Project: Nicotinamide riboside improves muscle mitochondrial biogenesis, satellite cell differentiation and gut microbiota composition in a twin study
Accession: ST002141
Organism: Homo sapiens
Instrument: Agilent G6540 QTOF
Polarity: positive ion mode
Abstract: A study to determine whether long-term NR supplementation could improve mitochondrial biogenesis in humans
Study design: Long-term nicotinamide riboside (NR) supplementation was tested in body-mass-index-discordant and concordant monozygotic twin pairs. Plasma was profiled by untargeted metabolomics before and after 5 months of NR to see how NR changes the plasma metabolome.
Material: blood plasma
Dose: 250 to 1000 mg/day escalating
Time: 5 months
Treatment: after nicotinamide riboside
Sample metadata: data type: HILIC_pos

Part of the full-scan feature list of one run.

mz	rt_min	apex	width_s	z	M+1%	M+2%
983.610	2.06	3.7e2	4	-	-	-
243.287	2.07	9.7e2	18	-	-	-
133.076	2.07	4.3e2	10	-	-	-
251.153	2.07	4.2e2	8	-	-	-
334.137	2.07	4.0e2	18	-	-	-
301.140	2.08	7.1e2	9	-	-	-
358.206	2.08	5.5e2	4	-	-	-
981.595	2.08	4.6e2	3	-	-	-
214.180	2.08	4.0e2	7	-	-	-
159.150	2.09	8.0e2	5	-	-	-
518.263	2.09	7.0e2	4	-	-	-
112.050	2.09	6.4e2	3	-	-	-
242.223	2.09	4.4e2	5	-	-	-
311.183	2.09	4.3e2	8	-	-	-
737.215	2.09	4.1e2	14	-	-	-
959.610	2.09	4.0e2	2	-	-	-
128.071	2.09	3.8e2	6	-	-	-
551.211	2.10	1.9e3	3	1	30	-
248.093	2.10	1.3e3	4	-	-	-
247.108	2.10	7.4e2	4	-	-	-
193.142	2.10	6.6e2	9	-	-	-
90.935	2.10	5.0e2	16	-	-	-
243.209	2.10	4.4e2	8	-	-	-
227.174	2.11	1.2e3	10	-	-	-
148.042	2.11	7.2e2	3	-	-	-
222.114	2.11	3.9e2	7	-	-	-
288.290	2.12	2.0e3	53	1	19	-
244.190	2.12	1.0e3	9	-	-	-
340.351	2.12	3.9e2	6	-	-	-
126.065	2.13	1.2e3	4	-	-	-
349.250	2.13	7.5e2	4	-	-	-
181.170	2.13	4.7e2	13	-	-	-
157.170	2.13	3.9e2	12	-	-	-
274.164	2.13	3.8e2	4	-	-	-
454.372	2.14	5.5e2	10	-	-	-
563.244	2.14	5.3e2	6	-	-	-
223.217	2.14	4.1e2	4	-	-	-
298.114	2.15	2.1e3	4	-	-	-
337.274	2.15	6.7e2	4	-	-	-
314.178	2.15	6.5e2	6	-	-	-
272.233	2.15	6.1e2	7	-	-	-
239.151	2.15	6.0e2	8	-	-	-
289.296	2.15	4.1e2	7	-	-	-
659.507	2.15	3.8e2	3	-	-	-
213.197	2.15	3.8e2	12	-	-	-
955.577	2.16	1.4e3	4	1	61	-
522.258	2.16	1.1e3	10	1	37	-
977.563	2.16	9.6e2	2	-	-	-
516.248	2.16	8.8e2	5	-	-	-
174.123	2.16	7.6e2	4	-	-	-
333.146	2.16	7.4e2	6	-	-	-
665.462	2.16	4.6e2	20	-	-	-
567.182	2.16	4.5e2	4	-	-	-
484.381	2.16	4.4e2	2	-	-	-
153.136	2.16	4.3e2	5	-	-	-
162.128	2.16	4.0e2	6	-	-	-
136.050	2.16	3.7e2	14	-	-	-
359.120	2.17	6.0e2	6	-	-	-
277.199	2.17	5.1e2	15	-	-	-
577.207	2.17	4.9e2	2	-	-	-
131.162	2.17	3.9e2	12	-	-	-
151.096	2.18	2.1e3	109	-	-	-
697.342	2.18	8.7e2	4	1	34	-
129.139	2.18	7.2e2	5	-	-	-
316.317	2.18	6.2e2	2	-	-	-
349.294	2.18	3.6e2	9	-	-	-
245.186	2.19	1.2e3	4	-	-	-
337.143	2.19	7.9e2	10	-	-	-
282.279	2.19	7.6e2	32	-	-	-
931.580	2.19	6.8e2	2	-	-	-
251.185	2.19	5.4e2	5	-	-	-
256.175	2.19	4.9e2	7	-	-	-
309.295	2.19	4.3e2	5	-	-	-
213.143	2.19	4.3e2	2	-	-	-
144.101	2.20	8.4e2	5	-	-	-
226.177	2.20	6.1e2	6	-	-	-
224.129	2.20	5.0e2	11	-	-	-
133.078	2.20	4.5e2	9	-	-	-
92.933	2.20	3.8e2	5	-	-	-
214.181	2.20	3.8e2	3	-	-	-
308.294	2.22	1.8e3	54	-	-	-
498.259	2.22	1.1e3	6	-	-	-
230.139	2.22	7.3e2	4	-	-	-
239.148	2.23	8.1e2	12	-	-	-
358.094	2.23	6.3e2	17	-	-	-
289.292	2.23	5.2e2	7	-	-	-
440.382	2.23	4.3e2	13	-	-	-
453.340	2.23	3.7e2	4	-	-	-
196.147	2.24	3.9e2	5	-	-	-
453.401	2.25	8.3e2	6	-	-	-
195.187	2.25	7.7e2	4	-	-	-
300.203	2.25	6.1e2	8	-	-	-
365.343	2.25	5.7e2	13	-	-	-
159.064	2.25	5.6e2	4	-	-	-
154.097	2.25	5.2e2	4	-	-	-
672.525	2.25	5.0e2	7	1	45	-
452.278	2.26	1.2e3	4	1	35	-
271.093	2.26	9.5e2	4	-	-	-
199.130	2.26	8.5e2	28	-	-	-
679.512	2.26	5.5e2	20	-	-	-
229.199	2.26	4.9e2	10	-	-	-
680.339	2.26	3.7e2	5	-	-	-
474.261	2.27	7.1e2	4	-	-	-
410.348	2.27	4.8e2	16	-	-	-
272.236	2.27	4.4e2	6	-	-	-
299.139	2.28	1.0e3	5	-	-	-
90.091	2.28	6.6e2	4	-	-	-
174.125	2.28	4.7e2	9	-	-	-
256.172	2.29	3.7e2	7	-	-	-
227.175	2.30	1.2e3	32	-	-	-
296.149	2.30	1.2e3	5	-	-	-
659.511	2.30	4.3e2	39	-	-	-
385.348	2.30	4.0e2	6	-	-	-
469.393	2.31	8.9e2	66	-	-	-
565.562	2.31	6.0e2	5	-	-	-
334.304	2.31	3.8e2	9	-	-	-
466.299	2.32	8.6e2	5	1	46	-
142.096	2.32	6.4e2	7	-	-	-
171.149	2.32	5.2e2	50	-	-	-
364.306	2.32	5.1e2	7	-	-	-
312.156	2.32	5.1e2	5	-	-	-
214.183	2.32	3.7e2	10	-	-	-
181.134	2.33	7.4e2	7	-	-	-
702.530	2.33	4.3e2	7	-	-	-
484.300	2.33	4.1e2	9	-	-	-
488.278	2.33	3.8e2	4	-	-	-
309.298	2.33	3.7e2	9	-	-	-
285.296	2.34	7.4e2	9	-	-	-
116.082	2.34	5.0e2	5	-	-	-
213.143	2.34	4.4e2	4	-	-	-
923.013	2.35	5.7e2	13	-	-	-
90.935	2.35	5.4e2	13	-	-	-
251.153	2.35	5.1e2	21	-	-	-
675.676	2.35	4.2e2	19	-	-	-
250.144	2.36	1.4e3	4	-	-	-
195.147	2.36	8.2e2	7	-	-	-
195.184	2.36	7.8e2	6	-	-	-
242.223	2.36	6.6e2	21	-	-	-
409.371	2.37	8.4e2	41	-	-	-
378.327	2.37	7.1e2	17	-	-	-
319.285	2.37	4.7e2	14	-	-	-
439.382	2.38	1.5e3	71	-	-	-
89.060	2.38	6.7e2	4	-	-	-
257.222	2.38	6.3e2	40	-	-	-
391.285	2.39	6.1e2	38	-	-	-
157.170	2.39	5.0e2	10	-	-	-
521.272	2.39	4.9e2	4	-	-	-
541.450	2.40	8.3e2	32	-	-	-
210.160	2.40	5.7e2	23	-	-	-
665.459	2.40	5.3e2	9	-	-	-
223.217	2.40	4.6e2	12	-	-	-
384.348	2.42	1.3e3	55	-	-	-
226.162	2.42	1.2e3	8	-	-	-
155.117	2.42	5.9e2	13	-	-	-
155.081	2.42	5.9e2	3	-	-	-
202.181	2.42	4.8e2	6	-	-	-
524.373	2.42	4.6e2	7	-	-	-
243.135	2.43	1.1e3	2	-	-	-
388.263	2.43	5.3e2	6	-	-	-
410.343	2.43	4.8e2	6	-	-	-
213.146	2.43	3.9e2	4	-	-	-
347.317	2.44	6.7e2	5	-	-	-
156.111	2.44	6.6e2	9	-	-	-
229.198	2.44	5.0e2	6	-	-	-
300.207	2.44	4.1e2	7	-	-	-
672.528	2.44	4.1e2	7	-	-	-
528.436	2.44	4.1e2	18	-	-	-
234.224	2.44	3.9e2	4	-	-	-
356.075	2.44	3.7e2	5	-	-	-
644.494	2.45	7.9e2	9	-	-	-
146.117	2.45	4.6e2	10	-	-	-
523.290	2.46	4.5e2	5	-	-	-
234.098	2.46	3.9e2	8	-	-	-
145.077	2.46	3.7e2	9	-	-	-
136.049	2.47	4.1e2	17	-	-	-
385.348	2.47	4.0e2	10	-	-	-
235.131	2.47	3.8e2	5	-	-	-
306.276	2.48	3.9e2	16	-	-	-
199.130	2.50	6.6e2	15	-	-	-
290.286	2.50	4.2e2	7	-	-	-
158.117	2.51	9.6e2	3	-	-	-
203.064	2.51	7.7e2	10	-	-	-
334.308	2.51	4.4e2	11	-	-	-
488.299	2.52	1.0e3	5	1	35	-
448.308	2.52	8.3e2	4	-	-	-
365.345	2.52	5.5e2	15	-	-	-
466.316	2.53	9.4e2	5	-	-	-
285.298	2.53	6.6e2	20	-	-	-
193.143	2.54	5.3e2	17	-	-	-
158.964	2.54	5.3e2	23	-	-	-
89.060	2.54	4.6e2	4	-	-	-
148.112	2.54	3.8e2	15	-	-	-
363.308	2.55	7.6e2	10	-	-	-
279.167	2.55	6.2e2	2	-	-	-
168.124	2.55	6.0e2	4	-	-	-
425.370	2.55	6.0e2	10	-	-	-
229.195	2.55	5.2e2	7	-	-	-
497.341	2.55	4.4e2	15	-	-	-
260.149	2.56	1.1e3	5	-	-	-
312.157	2.56	7.6e2	6	-	-	-
195.186	2.56	5.0e2	16	-	-	-
672.525	2.56	4.4e2	16	-	-	-
732.548	2.56	3.9e2	16	-	-	-
472.371	2.56	3.8e2	5	-	-	-
391.343	2.57	8.8e2	14	-	-	-
707.491	2.57	7.8e2	15	-	-	-
237.232	2.57	5.5e2	19	-	-	-
114.128	2.57	5.4e2	3	-	-	-
702.537	2.57	5.3e2	39	-	-	-
211.144	2.57	4.8e2	4	-	-	-
251.185	2.57	4.4e2	17	-	-	-
382.379	2.58	7.4e2	4	-	-	-
406.329	2.58	6.2e2	8	-	-	-
288.228	2.58	5.9e2	5	-	-	-
142.097	2.58	5.5e2	6	-	-	-
300.041	2.58	5.5e2	6	-	-	-
139.050	2.58	5.1e2	55	-	-	-
181.169	2.58	4.4e2	26	-	-	-
64.016	2.59	1.9e3	10	-	-	-
259.014	2.59	1.5e3	5	-	-	-
496.341	2.59	1.3e3	15	-	-	-
105.043	2.59	6.0e2	5	-	-	-
386.123	2.59	5.7e2	26	-	-	-
162.129	2.59	5.1e2	3	-	-	-
190.050	2.60	1.3e3	4	-	-	-
782.565	2.60	4.3e2	22	-	-	-
147.982	2.60	4.1e2	6	-	-	-
178.090	2.60	3.8e2	5	-	-	-
337.143	2.61	8.1e2	18	-	-	-
359.123	2.61	7.8e2	20	-	-	-
322.283	2.61	7.6e2	11	-	-	-
302.195	2.61	5.6e2	6	-	-	-
679.513	2.61	5.1e2	7	-	-	-
708.490	2.61	4.4e2	6	-	-	-
195.123	2.62	2.1e3	15	-	-	-
428.337	2.62	9.0e2	31	-	-	-
239.148	2.62	6.3e2	5	-	-	-
262.253	2.62	5.9e2	6	-	-	-
157.133	2.62	5.7e2	12	-	-	-
289.293	2.62	4.9e2	14	-	-	-
279.170	2.62	4.4e2	3	-	-	-
520.345	2.62	3.8e2	10	-	-	-
428.384	2.63	6.7e2	20	-	-	-
210.158	2.63	6.6e2	5	-	-	-
119.089	2.63	6.0e2	6	-	-	-
243.208	2.63	6.0e2	3	-	-	-
396.355	2.63	5.7e2	9	-	-	-
408.330	2.63	5.4e2	9	-	-	-
710.205	2.63	4.1e2	34	-	-	-
645.496	2.63	3.7e2	9	-	-	-
312.159	2.64	5.8e2	15	-	-	-
131.162	2.64	3.9e2	19	-	-	-
469.392	2.65	7.8e2	21	-	-	-
378.325	2.65	6.3e2	4	-	-	-
213.140	2.65	5.2e2	5	-	-	-
708.497	2.65	4.5e2	7	-	-	-
283.175	2.65	4.1e2	5	-	-	-
209.104	2.66	1.6e3	5	-	-	-
256.264	2.66	7.7e2	4	-	-	-
282.280	2.66	6.6e2	15	-	-	-
454.382	2.66	4.1e2	3	-	-	-
244.192	2.67	1.2e3	51	-	-	-
231.084	2.67	1.2e3	5	-	-	-
226.163	2.67	1.1e3	5	-	-	-
143.118	2.67	1.0e3	15	-	-	-
319.281	2.67	6.3e2	8	-	-	-
538.539	2.67	4.4e2	26	-	-	-
299.138	2.68	1.1e3	6	-	-	-
336.318	2.68	9.3e2	4	-	-	-
759.574	2.68	4.6e2	16	-	-	-
614.483	2.69	1.5e3	134	-	-	-
274.016	2.69	5.2e2	5	-	-	-
325.204	2.69	3.9e2	18	-	-	-
300.204	2.69	3.8e2	7	-	-	-
522.356	2.69	3.7e2	6	-	-	-
276.195	2.70	1.1e3	18	-	-	-
172.097	2.70	5.6e2	7	-	-	-
213.144	2.70	3.9e2	4	-	-	-
484.408	2.70	3.9e2	4	-	-	-
365.343	2.71	6.8e2	10	-	-	-
454.371	2.71	5.6e2	7	-	-	-
214.179	2.72	4.7e2	17	-	-	-
319.286	2.72	3.9e2	12	-	-	-
234.222	2.73	7.6e2	18	-	-	-
391.285	2.73	6.4e2	14	-	-	-
660.373	2.73	5.2e2	5	-	-	-
210.161	2.74	6.4e2	7	-	-	-
226.179	2.74	5.9e2	4	-	-	-
601.473	2.74	5.8e2	23	-	-	-
682.354	2.74	4.2e2	5	-	-	-
513.420	2.75	8.1e2	27	-	-	-
316.321	2.75	7.9e2	8	-	-	-
333.298	2.76	9.6e2	7	-	-	-
628.498	2.76	8.5e2	6	-	-	-
351.329	2.76	8.0e2	24	-	-	-
172.097	2.76	3.7e2	9	-	-	-
224.130	2.77	7.9e2	7	-	-	-
168.123	2.77	6.4e2	12	-	-	-
665.457	2.77	5.7e2	4	-	-	-
322.285	2.77	5.7e2	9	-	-	-
242.221	2.77	5.6e2	10	-	-	-
557.444	2.78	7.6e2	31	-	-	-
318.192	2.78	6.4e2	3	-	-	-
490.208	2.78	6.0e2	3	-	-	-
173.130	2.78	5.1e2	12	-	-	-
89.060	2.78	4.2e2	6	-	-	-
703.541	2.78	3.9e2	12	-	-	-
280.238	2.79	4.1e2	15	-	-	-
409.371	2.80	8.4e2	13	-	-	-
142.098	2.80	5.5e2	3	-	-	-
289.293	2.80	4.6e2	5	-	-	-
162.128	2.80	4.1e2	26	-	-	-
164.129	2.81	9.8e2	4	-	-	-
425.366	2.81	9.3e2	13	-	-	-
528.434	2.81	4.9e2	4	-	-	-
222.113	2.81	3.6e2	6	-	-	-
381.343	2.82	7.0e2	20	-	-	-
243.209	2.82	4.0e2	3	-	-	-
909.547	2.83	2.0e3	5	1	68	27
887.562	2.83	7.5e2	5	1	45	-
625.519	2.83	5.5e2	8	-	-	-
195.149	2.83	5.1e2	14	-	-	-
115.086	2.83	5.1e2	9	-	-	-
429.341	2.83	4.8e2	4	-	-	-
472.372	2.83	4.1e2	7	-	-	-
227.172	2.84	1.4e3	9	-	-	-
381.338	2.84	7.4e2	7	-	-	-
263.111	2.84	7.0e2	4	-	-	-
243.134	2.84	6.9e2	19	-	-	-
931.528	2.84	6.7e2	7	1	53	-
498.399	2.84	4.4e2	21	-	-	-
406.202	2.84	3.7e2	5	-	-	-
336.313	2.85	1.3e3	38	-	-	-
282.279	2.85	7.9e2	12	-	-	-
319.282	2.85	5.2e2	6	-	-	-
337.324	2.85	4.1e2	2	-	-	-
252.207	2.85	3.8e2	7	-	-	-
243.205	2.86	5.4e2	4	-	-	-
167.073	2.86	5.3e2	4	-	-	-
316.321	2.86	5.1e2	6	-	-	-
131.162	2.86	4.4e2	18	-	-	-
147.054	2.86	3.9e2	10	-	-	-
312.154	2.86	3.8e2	5	-	-	-
227.175	2.87	1.2e3	15	-	-	-
199.127	2.87	7.8e2	12	-	-	-
410.349	2.87	5.4e2	8	-	-	-
266.225	2.87	4.8e2	3	-	-	-
679.516	2.87	4.0e2	6	-	-	-
226.159	2.88	1.2e3	36	-	-	-
181.134	2.88	6.6e2	12	-	-	-
153.101	2.88	3.7e2	10	-	-	-
363.311	2.89	7.5e2	15	-	-	-
520.334	2.89	5.6e2	5	-	-	-
255.206	2.89	5.1e2	6	-	-	-
665.453	2.89	4.6e2	4	-	-	-
290.282	2.89	4.3e2	10	-	-	-
905.515	2.89	4.3e2	4	-	-	-
659.516	2.89	3.8e2	21	-	-	-
198.156	2.89	3.7e2	4	-	-	-
312.327	2.90	1.1e3	24	-	-	-
168.122	2.90	6.8e2	10	-	-	-
378.324	2.90	6.5e2	7	-	-	-
180.103	2.90	6.4e2	7	-	-	-
245.193	2.90	4.8e2	10	-	-	-
406.329	2.90	3.9e2	11	-	-	-
137.071	2.90	3.8e2	6	-	-	-
395.356	2.91	1.4e3	37	-	-	-
272.234	2.91	6.7e2	21	-	-	-
251.184	2.91	4.5e2	9	-	-	-
675.675	2.91	4.0e2	8	-	-	-
145.076	2.91	4.0e2	8	-	-	-
542.432	2.91	3.7e2	6	-	-	-
239.149	2.92	8.4e2	29	-	-	-
672.527	2.92	4.8e2	16	-	-	-
309.295	2.92	4.8e2	7	-	-	-
347.314	2.92	4.5e2	18	-	-	-
145.135	2.92	4.2e2	3	-	-	-
194.118	2.93	2.0e3	66	-	-	-
336.319	2.93	8.5e2	12	-	-	-
176.143	2.93	4.5e2	5	-	-	-
123.055	2.93	4.3e2	15	-	-	-
746.564	2.93	4.1e2	13	-	-	-
391.341	2.94	6.9e2	13	-	-	-
599.503	2.95	1.2e3	6	-	-	-
229.198	2.95	6.9e2	6	-	-	-
354.341	2.95	4.6e2	17	-	-	-
129.102	2.96	9.6e2	11	-	-	-
881.516	2.96	5.8e2	6	1	58	-
224.132	2.96	5.0e2	3	-	-	-
759.570	2.96	4.6e2	13	-	-	-
114.055	2.97	9.2e2	16	-	-	-
242.223	2.97	7.4e2	8	-	-	-
565.566	2.97	6.7e2	18	-	-	-
171.149	2.97	5.3e2	12	-	-	-
352.325	2.97	4.6e2	11	-	-	-
210.162	2.97	4.4e2	2	-	-	-
440.353	2.97	4.3e2	5	-	-	-
658.510	2.98	1.0e3	38	-	-	-
378.328	2.98	8.2e2	6	-	-	-
109.075	2.98	6.1e2	4	-	-	-
